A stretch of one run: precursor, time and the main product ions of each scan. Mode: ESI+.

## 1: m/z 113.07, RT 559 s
ion 113.1075: 999 | ion 113.0904: 807 | ion 113.0713: 686 | ion 113.0601: 131 | ion 113.0836: 125

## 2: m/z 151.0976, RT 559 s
ion 151.0977: 999 | ion 111.0793: 686 | ion 110.0715: 466 | ion 124.0870: 146 | ion 134.0710: 94 | ion 109.0762: 78 | ion 107.0859: 35 | ion 105.0701: 22 |
ion 109.0648: 21 | ion 107.0604: 19 | ion 133.1010: 17 | ion 109.1013: 16

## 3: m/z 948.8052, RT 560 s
ion 229.0011: 999 | ion 769.6728: 762 | ion 601.4844: 746 | ion 214.9856: 365 | ion 213.0064: 306 | ion 254.9620: 275 | ion 325.0762: 249 | ion 247.0116: 248 |
ion 281.1049: 218 | ion 197.0116: 210 | ion 254.9987: 199 | ion 267.0896: 193 | ion 283.0845: 163 | ion 435.2785: 156

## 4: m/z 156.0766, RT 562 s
ion 110.0715: 999 | ion 139.0739: 322 | ion 114.0664: 167 | ion 156.0783: 110 | ion 111.0916: 35 | ion 138.0656: 27 | ion 143.1204: 22 | ion 139.1237: 20 |
ion 115.1058: 20

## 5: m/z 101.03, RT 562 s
ion 101.0712: 999 | ion 101.0348: 609 | ion 101.1075: 331 | ion 101.0792: 161

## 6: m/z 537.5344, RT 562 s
ion 282.2787: 999 | ion 281.2946: 216 | ion 299.3055: 118

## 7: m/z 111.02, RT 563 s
ion 111.0918: 999 | ion 110.0715: 43 | ion 111.0678: 19 | ion 111.0554: 13 | ion 111.0442: 9

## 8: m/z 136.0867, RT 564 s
ion 136.0867: 999 | ion 109.0762: 265 | ion 119.0604: 62 | ion 107.0607: 21 | ion 121.0636: 20 | ion 109.0108: 14 | ion 121.0502: 14 | ion 108.0559: 11

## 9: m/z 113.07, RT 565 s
ion 113.1074: 999 | ion 113.0903: 818 | ion 113.0711: 670 | ion 113.0836: 112 | ion 113.0597: 102

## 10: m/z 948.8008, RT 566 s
ion 229.0011: 999 | ion 769.6725: 757 | ion 601.4863: 675 | ion 213.0063: 339 | ion 214.9856: 334 | ion 247.0118: 229 | ion 325.0766: 228 | ion 254.9626: 218 |
ion 281.1050: 195 | ion 197.0110: 169 | ion 254.9988: 168 | ion 297.1003: 130 | ion 435.2776: 129 | ion 268.9775: 127

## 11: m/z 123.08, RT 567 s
ion 123.0794: 999 | ion 123.0917: 750 | ion 123.0662: 125 | ion 123.1173: 40

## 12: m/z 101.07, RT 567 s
ion 101.0713: 999 | ion 101.0349: 689 | ion 101.1076: 358 | ion 101.0791: 161

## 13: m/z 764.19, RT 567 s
ion 764.1890: 999 | ion 367.2098: 20 | ion 117.0913: 11 | ion 145.0232: 6 | ion 338.7991: 6 | ion 135.9713: 6 | ion 368.2099: 6 | ion 529.2723: 6 |
ion 158.9688: 6 | ion 364.9169: 5 | ion 447.9341: 5

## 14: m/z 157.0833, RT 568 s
ion 115.9642: 999 | ion 157.0842: 332 | ion 133.9744: 200 | ion 139.1111: 47 | ion 111.0745: 39 | ion 139.0748: 34 | ion 120.1390: 28 | ion 142.9519: 28 |
ion 121.1010: 26 | ion 126.9296: 25 | ion 120.8506: 23

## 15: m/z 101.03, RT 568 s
ion 101.0713: 999 | ion 101.0349: 581 | ion 101.1076: 281 | ion 101.0792: 158

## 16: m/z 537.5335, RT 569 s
ion 282.2786: 999 | ion 281.2946: 251 | ion 299.3050: 133

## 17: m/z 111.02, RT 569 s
ion 111.0919: 999 | ion 110.0716: 43 | ion 111.0677: 24 | ion 111.0566: 11 | ion 111.0442: 6

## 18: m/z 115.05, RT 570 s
ion 115.0950: 999 | ion 115.0502: 702 | ion 115.0869: 453 | ion 115.0756: 347 | ion 115.1233: 253

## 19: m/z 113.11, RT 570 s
ion 113.1074: 999 | ion 113.0903: 753 | ion 113.0713: 661 | ion 113.0837: 169 | ion 113.0598: 99

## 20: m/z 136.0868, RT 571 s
ion 136.0867: 999 | ion 109.0762: 274 | ion 119.0603: 68 | ion 109.0104: 20 | ion 121.0635: 13 | ion 110.0605: 10

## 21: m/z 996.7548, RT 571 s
ion 229.0012: 999 | ion 601.4846: 859 | ion 433.2970: 709 | ion 325.0769: 525 | ion 147.1199: 469 | ion 209.0481: 415 | ion 281.1053: 415 | ion 339.0920: 399 |
ion 409.1708: 388 | ion 213.0061: 382 | ion 293.1414: 377 | ion 254.9985: 327 | ion 267.0898: 282 | ion 214.9856: 271

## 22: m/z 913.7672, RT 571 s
ion 254.9623: 999 | ion 254.9985: 771 | ion 240.9830: 741 | ion 325.0770: 492 | ion 256.9781: 454 | ion 268.9776: 433 | ion 270.9936: 332 | ion 274.9882: 273 |
ion 339.0921: 211 | ion 493.2645: 191 | ion 327.0935: 138 | ion 272.9727: 137 | ion 258.9939: 114 | ion 341.0712: 94

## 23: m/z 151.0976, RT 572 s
ion 151.0977: 999 | ion 111.0793: 675 | ion 110.0715: 449 | ion 124.0870: 133 | ion 134.0712: 117 | ion 109.0763: 81 | ion 107.0858: 36 | ion 109.1014: 26 |
ion 107.0607: 25 | ion 133.1010: 25 | ion 109.0647: 18

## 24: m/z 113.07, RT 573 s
ion 113.0712: 999 | ion 101.8921: 22

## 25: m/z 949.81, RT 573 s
ion 229.0012: 999 | ion 770.6741: 731 | ion 602.4879: 609 | ion 214.9856: 361 | ion 230.0013: 351 | ion 213.0061: 314 | ion 601.4850: 305 | ion 247.0114: 231 |
ion 197.0111: 205 | ion 254.9983: 203 | ion 254.9625: 177 | ion 769.6750: 160 | ion 240.9826: 160 | ion 325.0775: 160

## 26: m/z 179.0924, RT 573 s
ion 137.0820: 999 | ion 179.0924: 207 | ion 138.1024: 74 | ion 162.1028: 62 | ion 110.0718: 50 | ion 136.0868: 48 | ion 120.0556: 33 | ion 155.9746: 30 |
ion 111.0921: 26

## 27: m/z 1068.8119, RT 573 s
ion 601.4843: 999 | ion 433.2959: 890 | ion 229.0007: 578 | ion 147.1199: 409 | ion 281.1049: 386 | ion 325.0765: 381 | ion 267.0893: 302 | ion 254.9629: 278 |
ion 409.1699: 274 | ion 213.0062: 250 | ion 283.0836: 230 | ion 339.0917: 228 | ion 247.0125: 220 | ion 297.1003: 211

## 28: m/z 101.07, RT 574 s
ion 101.0713: 999 | ion 101.0349: 639 | ion 101.1077: 302 | ion 101.0792: 153

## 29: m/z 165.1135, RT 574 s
ion 165.1134: 999 | ion 124.0869: 491 | ion 148.0867: 347 | ion 122.0715: 142 | ion 125.0949: 124 | ion 111.0919: 115 | ion 123.0917: 109 | ion 123.0665: 83 |
ion 107.0606: 78 | ion 138.1026: 71 | ion 109.0763: 52 | ion 110.0715: 46 | ion 147.0799: 44 | ion 137.0598: 27

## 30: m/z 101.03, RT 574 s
ion 101.0713: 999 | ion 101.0348: 603 | ion 101.1076: 319 | ion 101.0791: 140

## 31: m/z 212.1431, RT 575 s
ion 212.1430: 999 | ion 181.1006: 253 | ion 120.0809: 237 | ion 197.1323: 48 | ion 170.1900: 46 | ion 170.0546: 30 | ion 168.8094: 29

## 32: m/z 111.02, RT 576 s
ion 111.0918: 999 | ion 110.0714: 49 | ion 111.0677: 26 | ion 111.0563: 11 | ion 111.0444: 9

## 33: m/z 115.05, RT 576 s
ion 115.0949: 999 | ion 115.0501: 860 | ion 115.0868: 386 | ion 115.1232: 226 | ion 115.0756: 207

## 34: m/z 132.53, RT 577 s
ion 117.9596: 999 | ion 113.9636: 244 | ion 118.9674: 206 | ion 115.9641: 128 | ion 112.0358: 122 | ion 116.9726: 55 | ion 105.0702: 48 | ion 125.9721: 40 |
ion 100.9569: 37 | ion 100.0143: 37 | ion 101.0107: 36 | ion 115.0871: 26 | ion 129.0042: 24

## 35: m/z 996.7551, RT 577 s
ion 229.0011: 999 | ion 601.4849: 752 | ion 433.2966: 557 | ion 325.0769: 520 | ion 147.1196: 454 | ion 293.1411: 413 | ion 339.0925: 378 | ion 409.1702: 360 |
ion 281.1051: 360 | ion 209.0473: 345 | ion 379.2534: 263 | ion 213.0068: 221 | ion 267.0894: 210 | ion 254.9620: 206

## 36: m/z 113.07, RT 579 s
ion 113.0713: 999 | ion 102.9548: 31

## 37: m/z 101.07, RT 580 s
ion 101.0713: 999 | ion 101.0349: 656 | ion 101.1077: 351 | ion 101.0791: 197

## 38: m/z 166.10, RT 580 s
ion 124.0870: 999 | ion 166.0972: 532 | ion 142.9667: 170 | ion 125.0710: 87 | ion 115.9643: 68 | ion 148.0867: 42 | ion 149.0902: 39 | ion 123.0919: 38 |
ion 148.1118: 37 | ion 125.0821: 32 | ion 125.0900: 28

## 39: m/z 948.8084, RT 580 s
ion 229.0010: 999 | ion 769.6723: 736 | ion 601.4854: 696 | ion 214.9854: 331 | ion 213.0062: 280 | ion 325.0768: 254 | ion 281.1049: 232 | ion 254.9624: 223 |
ion 254.9990: 215 | ion 247.0113: 202 | ion 240.9833: 195 | ion 267.0894: 176 | ion 197.0114: 174 | ion 435.2771: 135

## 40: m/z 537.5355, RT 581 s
ion 282.2785: 999 | ion 281.2947: 213 | ion 299.3052: 128 | ion 300.0619: 37 | ion 299.0609: 22

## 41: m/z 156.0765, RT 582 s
ion 110.0715: 999 | ion 139.0742: 298 | ion 114.0665: 179 | ion 156.0793: 120 | ion 123.0798: 32

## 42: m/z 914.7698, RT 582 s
ion 254.9629: 999 | ion 240.9827: 769 | ion 254.9977: 622 | ion 325.0773: 570 | ion 268.9777: 503 | ion 255.9623: 401 | ion 241.9827: 355 | ion 256.9784: 331 |
ion 270.9934: 312 | ion 255.9976: 311 | ion 274.9894: 260 | ion 326.0768: 238 | ion 272.9731: 224 | ion 339.0920: 128

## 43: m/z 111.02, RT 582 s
ion 111.0919: 999 | ion 110.0715: 41 | ion 111.0676: 26 | ion 111.0562: 15 | ion 111.0443: 9

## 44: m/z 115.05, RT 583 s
ion 115.0949: 999 | ion 115.0503: 708 | ion 115.0868: 343 | ion 115.0755: 208 | ion 115.1233: 177

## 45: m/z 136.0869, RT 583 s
ion 136.0867: 999 | ion 109.0763: 255 | ion 119.0604: 78 | ion 109.0109: 19 | ion 108.0558: 13 | ion 107.0608: 12 | ion 108.0810: 10

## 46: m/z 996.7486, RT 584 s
ion 229.0008: 999 | ion 601.4849: 851 | ion 433.2978: 704 | ion 325.0762: 539 | ion 147.1199: 446 | ion 409.1702: 408 | ion 293.1416: 349 | ion 339.0930: 324 |
ion 209.0482: 309 | ion 254.9622: 282 | ion 213.0052: 272 | ion 281.1044: 268 | ion 214.9850: 249 | ion 267.0909: 244

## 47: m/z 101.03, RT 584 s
ion 101.0713: 999 | ion 101.0348: 708 | ion 101.1076: 319 | ion 101.0792: 131

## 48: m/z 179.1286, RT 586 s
ion 137.0820: 999 | ion 179.1286: 152 | ion 138.1024: 85 | ion 162.1022: 54 | ion 120.0557: 51 | ion 136.0871: 46 | ion 110.0714: 43 | ion 111.0918: 35 |
ion 121.0762: 33 | ion 161.0815: 26 | ion 138.0664: 21

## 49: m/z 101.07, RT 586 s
ion 101.0713: 999 | ion 101.0348: 630 | ion 101.1076: 278 | ion 101.0792: 160

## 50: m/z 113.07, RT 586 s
ion 113.1075: 999 | ion 113.0903: 812 | ion 113.0712: 797 | ion 113.0837: 139 | ion 113.0598: 122

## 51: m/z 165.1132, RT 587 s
ion 165.1134: 999 | ion 124.0869: 521 | ion 148.0866: 330 | ion 122.0712: 185 | ion 111.0917: 127 | ion 125.0949: 120 | ion 123.0917: 112 | ion 123.0666: 98 |
ion 107.0604: 87 | ion 138.1019: 84 | ion 137.0960: 61 | ion 137.0597: 57 | ion 109.0763: 50 | ion 121.0761: 45

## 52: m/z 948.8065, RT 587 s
ion 229.0010: 999 | ion 601.4847: 715 | ion 769.6725: 690 | ion 214.9851: 301 | ion 213.0065: 297 | ion 325.0772: 241 | ion 247.0117: 204 | ion 254.9621: 179 |
ion 240.9830: 176 | ion 254.9986: 172 | ion 197.0116: 163 | ion 281.1043: 157 | ion 267.0898: 157 | ion 283.0840: 131

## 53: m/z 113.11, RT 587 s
ion 113.1074: 999 | ion 113.0712: 816 | ion 113.0903: 798 | ion 113.0837: 193 | ion 113.0599: 117

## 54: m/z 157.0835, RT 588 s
ion 115.9641: 999 | ion 157.0839: 480 | ion 133.9744: 133 | ion 139.0750: 41 | ion 139.1117: 36 | ion 111.0808: 33 | ion 128.1234: 26 | ion 121.1006: 26

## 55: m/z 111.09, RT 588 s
ion 111.0919: 999 | ion 110.0715: 44 | ion 111.0678: 21 | ion 111.0563: 12 | ion 111.0442: 6

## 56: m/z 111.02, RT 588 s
ion 111.0919: 999 | ion 110.0715: 43 | ion 111.0678: 25 | ion 111.0568: 11

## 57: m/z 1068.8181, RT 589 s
ion 433.2973: 999 | ion 601.4850: 919 | ion 229.0010: 820 | ion 281.1053: 399 | ion 325.0758: 380 | ion 339.0923: 379 | ion 147.1196: 347 | ion 409.1702: 345 |
ion 267.0892: 324 | ion 254.9994: 319 | ion 213.0061: 240 | ion 283.0843: 240 | ion 214.9851: 212 | ion 254.9622: 200

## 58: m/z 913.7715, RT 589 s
ion 254.9624: 999 | ion 254.9987: 734 | ion 240.9828: 711 | ion 325.0767: 609 | ion 268.9782: 521 | ion 256.9778: 456 | ion 270.9937: 319 | ion 274.9884: 267 |
ion 272.9728: 194 | ion 339.0933: 191 | ion 493.2617: 170 | ion 258.9937: 126 | ion 339.0562: 105 | ion 289.0044: 104

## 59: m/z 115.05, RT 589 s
ion 115.0949: 999 | ion 115.0503: 647 | ion 115.0869: 245 | ion 115.1231: 100

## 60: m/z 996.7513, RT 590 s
ion 229.0008: 999 | ion 601.4847: 789 | ion 433.2979: 702 | ion 325.0764: 549 | ion 147.1199: 464 | ion 409.1714: 457 | ion 209.0480: 440 | ion 293.1410: 436 |
ion 339.0923: 367 | ion 281.1055: 312 | ion 214.9857: 278 | ion 267.0893: 277 | ion 254.9622: 267 | ion 254.9993: 250

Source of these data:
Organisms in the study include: Homo sapiens, Felis catus
Instrument: qExactive
Run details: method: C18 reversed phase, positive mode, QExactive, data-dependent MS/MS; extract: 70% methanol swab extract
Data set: Fermentation Festival Samples GNPS
Accession: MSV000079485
